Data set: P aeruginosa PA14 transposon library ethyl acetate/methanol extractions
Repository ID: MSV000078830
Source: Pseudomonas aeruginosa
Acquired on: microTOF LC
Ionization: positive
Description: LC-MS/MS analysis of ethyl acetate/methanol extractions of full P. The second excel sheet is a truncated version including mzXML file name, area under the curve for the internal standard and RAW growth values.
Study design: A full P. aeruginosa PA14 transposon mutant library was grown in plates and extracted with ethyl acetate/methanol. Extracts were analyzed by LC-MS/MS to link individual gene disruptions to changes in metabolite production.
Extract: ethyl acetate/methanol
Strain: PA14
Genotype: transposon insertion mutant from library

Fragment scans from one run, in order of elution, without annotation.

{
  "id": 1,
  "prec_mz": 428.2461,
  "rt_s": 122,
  "peakList": [[244.1300, 999], [147.0749, 304], [217.1202, 145], [86.0944, 118], [216.0976, 115], [197.1261, 111], [121.0731, 81], [286.1794, 78], [353.6577, 78], [242.1570, 71], [71.0674, 64], [200.1464, 64], [201.0944, 64], [245.1385, 54]]
}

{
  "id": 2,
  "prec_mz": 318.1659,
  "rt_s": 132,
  "peakList": [[300.1703, 999], [255.1156, 409], [130.0838, 291], [153.1006, 268], [227.1195, 262], [120.0793, 215], [147.1127, 203], [173.1263, 200], [228.1230, 158], [244.1626, 158], [216.1259, 152], [301.1649, 124], [84.0744, 121], [86.0969, 107]]
}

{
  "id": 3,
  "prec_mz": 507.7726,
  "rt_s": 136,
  "peakList": [[217.1187, 999], [363.1745, 439], [266.1230, 400], [314.1755, 366], [286.1366, 324], [345.1672, 285], [208.1085, 229], [267.1296, 227], [473.2232, 224], [155.0923, 210], [156.0974, 202], [474.2086, 195], [223.1159, 188], [346.1489, 188]]
}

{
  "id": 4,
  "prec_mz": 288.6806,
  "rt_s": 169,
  "peakList": [[110.0677, 999], [178.1337, 830], [223.1530, 719], [251.1514, 349], [116.0670, 212], [155.0954, 155], [179.1282, 112], [93.0449, 103], [123.1085, 92], [83.0605, 83], [195.1195, 80], [252.1515, 77], [121.0450, 74], [224.1502, 74]]
}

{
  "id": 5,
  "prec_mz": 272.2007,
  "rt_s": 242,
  "peakList": [[272.1990, 999], [270.1831, 260], [172.0774, 169], [185.0810, 144], [159.0700, 121], [184.0766, 110], [186.0644, 47], [170.0596, 45], [198.0957, 44], [102.0898, 36], [143.1727, 33], [268.9254, 31]]
}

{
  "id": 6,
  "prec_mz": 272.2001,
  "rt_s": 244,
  "peakList": [[272.2003, 999], [159.0662, 649], [270.1833, 504], [184.0730, 446], [185.0841, 244], [172.0725, 222], [175.0605, 198], [146.0547, 87], [187.0926, 82], [162.0459, 63], [198.1046, 55], [186.0739, 53], [214.1344, 51]]
}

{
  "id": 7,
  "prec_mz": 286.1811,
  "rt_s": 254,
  "peakList": [[286.1805, 999], [184.0726, 465], [159.0674, 325], [172.0733, 174], [198.0904, 172], [202.0809, 169], [185.0785, 140], [175.0583, 108], [132.0416, 100], [224.0974, 98], [173.0843, 92], [199.0928, 87], [147.0733, 79], [188.0647, 79]]
}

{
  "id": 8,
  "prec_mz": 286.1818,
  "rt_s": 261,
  "peakList": [[286.1801, 999], [159.0682, 581], [198.0888, 480], [184.0755, 404], [175.0604, 331], [186.0654, 312], [185.0830, 283], [183.0674, 186], [160.0790, 161], [158.0596, 137], [199.0958, 137], [212.1038, 133], [240.1351, 119], [172.0745, 110]]
}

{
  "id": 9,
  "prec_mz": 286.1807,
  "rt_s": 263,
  "peakList": [[286.1818, 999], [198.0893, 483], [184.0738, 297], [175.0601, 242], [162.0545, 210], [159.0693, 206], [183.0664, 186], [172.0724, 177], [158.0633, 133], [186.0631, 102], [174.0594, 91], [160.0746, 86], [146.0578, 82], [240.1379, 70]]
}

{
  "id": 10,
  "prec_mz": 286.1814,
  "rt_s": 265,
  "peakList": [[286.1826, 999], [159.0679, 816], [175.0632, 724], [198.0920, 622], [184.0752, 460], [186.0605, 363], [162.0508, 328], [158.0585, 294], [212.1055, 243], [176.0670, 229], [185.0822, 206], [183.0702, 192], [199.0942, 187], [172.0733, 185]]
}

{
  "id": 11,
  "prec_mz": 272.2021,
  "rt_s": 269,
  "peakList": [[272.2009, 999], [159.0681, 438], [270.1853, 354], [184.0742, 231], [185.0822, 188], [172.0750, 180], [160.0739, 82], [186.0880, 81], [173.0825, 61], [175.0625, 43], [168.0774, 35], [198.0935, 26], [188.0743, 18], [187.0900, 16]]
}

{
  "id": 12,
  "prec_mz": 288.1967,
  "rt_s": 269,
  "peakList": [[288.1947, 999], [159.0676, 493], [286.1782, 372], [162.0556, 234], [184.0765, 215], [198.0899, 161], [186.0838, 140], [175.0628, 118], [160.0736, 107], [172.0767, 88], [185.0840, 81], [212.1058, 68], [270.1812, 55], [158.0608, 52]]
}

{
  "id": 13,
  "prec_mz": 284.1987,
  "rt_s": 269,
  "peakList": [[159.0665, 999], [184.0735, 558], [198.0928, 382], [175.0622, 371], [176.0672, 371], [172.0710, 280], [156.0812, 270], [158.0609, 266], [174.0573, 263], [186.0609, 235], [162.0520, 214], [226.1223, 186], [284.2011, 168], [160.0755, 154]]
}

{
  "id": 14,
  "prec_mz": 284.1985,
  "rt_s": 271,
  "peakList": [[198.0958, 999], [184.0753, 853], [162.0537, 707], [159.0680, 593], [212.1084, 465], [158.0563, 420], [175.0611, 401], [174.0583, 360], [240.1398, 292], [176.0764, 278], [146.0600, 274], [172.0750, 269], [186.0630, 242], [226.1265, 224]]
}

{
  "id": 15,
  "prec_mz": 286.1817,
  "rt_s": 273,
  "peakList": [[286.1789, 999], [159.0662, 810], [198.0928, 461], [184.0743, 410], [172.0760, 238], [162.0552, 207], [185.0828, 174], [158.0596, 173], [186.0816, 160], [160.0713, 141], [146.0573, 136], [175.0649, 129], [199.0897, 116], [183.0650, 113]]
}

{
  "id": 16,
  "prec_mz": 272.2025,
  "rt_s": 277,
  "peakList": [[272.2012, 999], [159.0672, 524], [270.1843, 507], [184.0750, 354], [185.0829, 238], [172.0757, 223], [186.0862, 76], [168.0800, 61], [160.0725, 58], [173.0803, 56], [175.0652, 37], [198.0903, 22], [169.0821, 21], [130.0648, 18]]
}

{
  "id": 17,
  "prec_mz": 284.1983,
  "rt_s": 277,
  "peakList": [[284.1951, 999], [198.0908, 680], [188.0721, 599], [159.0679, 561], [172.0706, 534], [184.0780, 507], [183.0673, 450], [186.0570, 357], [160.0718, 319], [175.0651, 307], [146.0621, 254], [212.1054, 250], [226.1272, 215], [200.1057, 173]]
}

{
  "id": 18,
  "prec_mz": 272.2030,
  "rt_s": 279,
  "peakList": [[272.2022, 999], [270.1854, 413], [159.0680, 411], [184.0760, 293], [172.0757, 208], [185.0813, 179], [186.0868, 62], [173.0804, 62], [160.0719, 58], [168.0804, 58], [198.0910, 28], [175.0596, 24], [158.0613, 21], [187.0949, 17]]
}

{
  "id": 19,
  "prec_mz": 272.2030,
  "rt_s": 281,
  "peakList": [[272.2021, 999], [159.0677, 488], [270.1850, 306], [172.0755, 211], [184.0752, 210], [185.0821, 139], [173.0790, 68], [160.0734, 61], [186.0871, 57], [168.0801, 31], [198.0890, 14], [158.0585, 14]]
}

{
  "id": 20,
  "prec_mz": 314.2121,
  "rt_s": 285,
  "peakList": [[314.2119, 999], [159.0680, 443], [172.0753, 434], [162.0529, 283], [184.0718, 273], [158.0610, 221], [188.0731, 193], [197.0830, 186], [160.0701, 172], [176.0738, 139], [174.0600, 130], [130.0666, 127], [173.0862, 115], [312.2014, 113]]
}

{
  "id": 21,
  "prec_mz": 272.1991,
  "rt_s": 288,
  "peakList": [[272.1980, 999], [159.0672, 619], [270.1844, 553], [184.0756, 342], [175.0617, 191], [172.0757, 174], [186.0597, 100], [160.0719, 95], [189.0768, 80], [255.7935, 68], [185.0764, 66], [156.0714, 61], [166.9918, 61], [168.0846, 61]]
}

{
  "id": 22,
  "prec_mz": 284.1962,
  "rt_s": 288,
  "peakList": [[175.0629, 999], [186.0609, 729], [284.1991, 473], [184.0746, 442], [146.0608, 438], [174.0558, 402], [188.0685, 318], [198.0904, 181], [185.0798, 172], [176.0270, 159], [159.0803, 137], [172.0835, 133], [200.0710, 124], [129.0338, 119]]
}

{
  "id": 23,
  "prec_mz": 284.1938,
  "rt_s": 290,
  "peakList": [[175.0620, 999], [186.0552, 642], [200.0704, 295], [188.0674, 289], [146.0600, 279], [159.0690, 226], [284.1967, 220], [174.0541, 189], [172.0765, 186], [93.0510, 121], [130.0568, 112], [184.0735, 105], [158.0608, 102], [147.0424, 99]]
}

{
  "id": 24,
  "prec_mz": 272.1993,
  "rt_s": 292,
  "peakList": [[272.1962, 999], [270.1867, 467], [159.0675, 387], [185.0774, 361], [146.0566, 293], [184.0755, 205], [172.0752, 159], [186.0609, 148], [158.1026, 120], [173.0791, 105], [168.0812, 100], [160.0767, 80], [206.0966, 77], [175.0606, 63]]
}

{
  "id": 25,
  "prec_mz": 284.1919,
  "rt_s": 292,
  "peakList": [[186.0535, 999], [175.0616, 383], [146.0626, 307], [159.0673, 265], [188.0682, 255], [184.0813, 250], [158.0569, 227], [185.0901, 156], [172.0739, 142], [174.0569, 142], [200.0703, 123], [198.0920, 104], [116.9567, 78], [130.0642, 78]]
}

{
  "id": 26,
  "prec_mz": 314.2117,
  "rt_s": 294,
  "peakList": [[314.2084, 999], [159.0678, 293], [172.0773, 268], [175.0601, 190], [162.0533, 188], [184.0747, 178], [198.0944, 177], [158.0620, 125], [188.0677, 109], [130.0641, 90], [160.0717, 83], [144.0409, 75], [216.0995, 75], [174.0646, 60]]
}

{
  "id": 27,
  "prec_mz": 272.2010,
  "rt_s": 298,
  "peakList": [[272.2006, 999], [270.1841, 473], [159.0661, 441], [184.0725, 256], [172.0830, 165], [186.0522, 157], [160.0768, 102], [146.0547, 78], [167.0744, 78], [212.1058, 70], [184.9220, 38]]
}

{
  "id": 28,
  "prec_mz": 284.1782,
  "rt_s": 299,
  "peakList": [[186.0563, 999], [175.0591, 543], [200.0665, 198], [159.0643, 145], [174.0553, 136], [184.0773, 126], [176.0643, 118], [202.0855, 115], [188.0672, 110], [187.0612, 101], [185.0875, 100], [146.0627, 96], [199.0598, 95], [130.0739, 57]]
}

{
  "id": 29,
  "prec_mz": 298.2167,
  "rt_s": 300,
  "peakList": [[298.2169, 999], [159.0666, 555], [172.0750, 359], [185.0806, 200], [184.0760, 178], [296.2038, 142], [186.0899, 136], [161.0496, 77], [198.0832, 75], [210.0931, 75], [174.0502, 68], [189.0159, 65], [228.1328, 65], [139.0239, 59]]
}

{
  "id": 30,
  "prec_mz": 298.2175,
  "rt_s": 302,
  "peakList": [[298.2189, 999], [184.0745, 609], [159.0640, 510], [172.0749, 270], [198.0920, 196], [185.0843, 184], [296.2011, 168], [186.0931, 145], [175.0607, 133], [229.1351, 99], [130.0788, 82], [199.0930, 76], [200.1016, 74], [170.1037, 71]]
}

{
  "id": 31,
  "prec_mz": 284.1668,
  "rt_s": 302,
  "peakList": [[186.0551, 999], [175.0594, 330], [174.0596, 221], [188.0699, 148], [146.0597, 145], [158.0626, 128], [176.0677, 118], [199.0660, 96], [201.0785, 77], [202.0854, 74], [132.0417, 71], [147.0704, 70], [196.0736, 49], [200.0721, 49]]
}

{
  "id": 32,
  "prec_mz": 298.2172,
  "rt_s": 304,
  "peakList": [[298.2170, 999], [159.0669, 449], [184.0737, 414], [185.0815, 280], [172.0734, 111], [160.0723, 98], [173.0806, 75], [186.0936, 63], [168.0665, 59], [70.0662, 48], [187.0928, 46], [177.0311, 37], [186.2219, 37], [296.2032, 36]]
}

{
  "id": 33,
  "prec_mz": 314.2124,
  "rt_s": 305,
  "peakList": [[314.2131, 999], [159.0654, 371], [175.0620, 340], [312.2305, 248], [188.0727, 228], [198.0864, 161], [172.0746, 148], [184.0710, 132], [146.0583, 115], [160.0723, 115], [174.0528, 111], [263.1038, 74], [203.0971, 61], [202.0932, 58]]
}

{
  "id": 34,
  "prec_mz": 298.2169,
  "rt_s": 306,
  "peakList": [[298.2168, 999], [159.0664, 360], [185.0817, 300], [184.0747, 214], [172.0757, 177], [186.0895, 81], [173.0927, 67], [296.2050, 54], [198.0907, 38], [168.0787, 36], [160.0699, 34], [212.1153, 33], [197.0744, 32], [158.0598, 28]]
}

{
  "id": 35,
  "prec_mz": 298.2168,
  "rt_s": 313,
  "peakList": [[298.2175, 999], [159.0677, 586], [185.0829, 374], [184.0741, 351], [172.0747, 304], [186.0898, 112], [160.0723, 76], [168.0780, 60], [116.9913, 32], [260.1039, 32], [198.1011, 30], [173.0866, 25], [202.1173, 25], [200.1106, 24]]
}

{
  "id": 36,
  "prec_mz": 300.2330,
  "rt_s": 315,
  "peakList": [[300.2326, 999], [298.2160, 472], [159.0682, 259], [184.0744, 221], [172.0762, 174], [185.0825, 135], [186.0865, 68], [173.0850, 61], [168.0760, 46], [158.0545, 38], [160.0751, 29], [214.1253, 23], [170.0892, 22], [176.0657, 19]]
}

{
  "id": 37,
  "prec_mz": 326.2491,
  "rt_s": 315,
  "peakList": [[324.2285, 999], [326.2474, 757], [172.0744, 501], [159.0638, 428], [198.0921, 373], [185.0841, 265], [190.0328, 259], [175.0607, 204], [184.0753, 185], [186.0915, 172], [197.1192, 121], [157.0784, 118], [173.0794, 105], [165.1686, 99]]
}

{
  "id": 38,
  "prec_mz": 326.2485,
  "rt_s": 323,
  "peakList": [[326.2468, 999], [324.2329, 475], [172.0748, 283], [198.0923, 254], [159.0694, 227], [184.0730, 220], [146.0296, 122], [160.0766, 116], [173.0858, 110], [199.0991, 99], [225.1194, 86], [185.0810, 79], [190.0393, 74], [270.1915, 73]]
}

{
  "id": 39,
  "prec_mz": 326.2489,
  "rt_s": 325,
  "peakList": [[326.2474, 999], [172.0752, 474], [159.0679, 264], [324.2300, 230], [198.0938, 205], [184.0762, 148], [186.0917, 124], [146.0513, 89], [173.0798, 83], [182.0962, 82], [199.0973, 76], [185.0844, 66], [192.0248, 58], [187.0842, 52]]
}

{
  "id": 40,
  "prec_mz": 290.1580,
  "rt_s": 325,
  "peakList": [[288.1956, 999], [175.0637, 223], [159.0659, 160], [188.0670, 117], [227.0847, 100], [245.1262, 95], [259.1489, 92], [160.0679, 87], [125.9967, 84], [104.0442, 79], [270.1816, 73], [186.0917, 68], [263.1248, 65], [203.0609, 60]]
}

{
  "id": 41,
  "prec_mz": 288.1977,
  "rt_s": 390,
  "peakList": [[175.0618, 999], [286.1792, 464], [162.0556, 385], [186.0519, 270], [188.0743, 205], [119.0685, 185], [147.0655, 145], [146.0546, 140], [189.0768, 135], [159.0655, 125], [187.0576, 115], [176.0697, 110], [184.0794, 110], [274.1452, 105]]
}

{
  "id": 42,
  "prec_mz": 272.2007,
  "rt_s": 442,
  "peakList": [[184.0739, 999], [159.0705, 956], [270.1830, 879], [158.0628, 404], [172.0714, 397], [185.0845, 347], [186.0840, 269], [130.0572, 213], [174.0840, 205], [198.0872, 198], [169.0911, 177], [160.0806, 170], [187.0931, 142]]
}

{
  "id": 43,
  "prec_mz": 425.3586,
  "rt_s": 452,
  "peakList": [[423.3221, 999], [407.2932, 147], [351.2325, 51], [231.2332, 42], [409.2942, 39], [365.2463, 38], [394.2824, 30], [309.3160, 29], [376.8735, 29], [391.2915, 27], [349.2005, 26], [408.3032, 26]]
}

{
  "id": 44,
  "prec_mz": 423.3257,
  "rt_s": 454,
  "peakList": [[423.3259, 999], [407.2974, 107], [111.1239, 51], [365.2714, 47], [177.1585, 46], [248.2356, 44], [333.2131, 40], [286.1797, 39], [408.3099, 39], [195.1287, 36], [377.2827, 36], [393.2965, 33], [321.1537, 30], [421.3363, 27]]
}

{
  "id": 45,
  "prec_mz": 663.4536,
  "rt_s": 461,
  "peakList": [[495.2631, 999], [551.3301, 996], [439.1996, 556], [383.1372, 352], [552.3320, 325], [607.3912, 298], [496.2654, 264], [327.0777, 191], [384.1470, 121], [608.3954, 118], [440.2078, 115], [363.1671, 103], [497.2740, 82], [553.3283, 82]]
}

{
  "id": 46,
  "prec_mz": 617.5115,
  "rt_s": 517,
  "peakList": [[617.5134, 999], [577.3333, 171], [240.9588, 140], [160.9689, 123], [409.1277, 120], [371.1425, 113], [218.9277, 110], [313.2641, 99], [309.2495, 82], [333.2482, 82], [599.5513, 82], [521.2122, 72], [547.3025, 72], [427.3898, 68]]
}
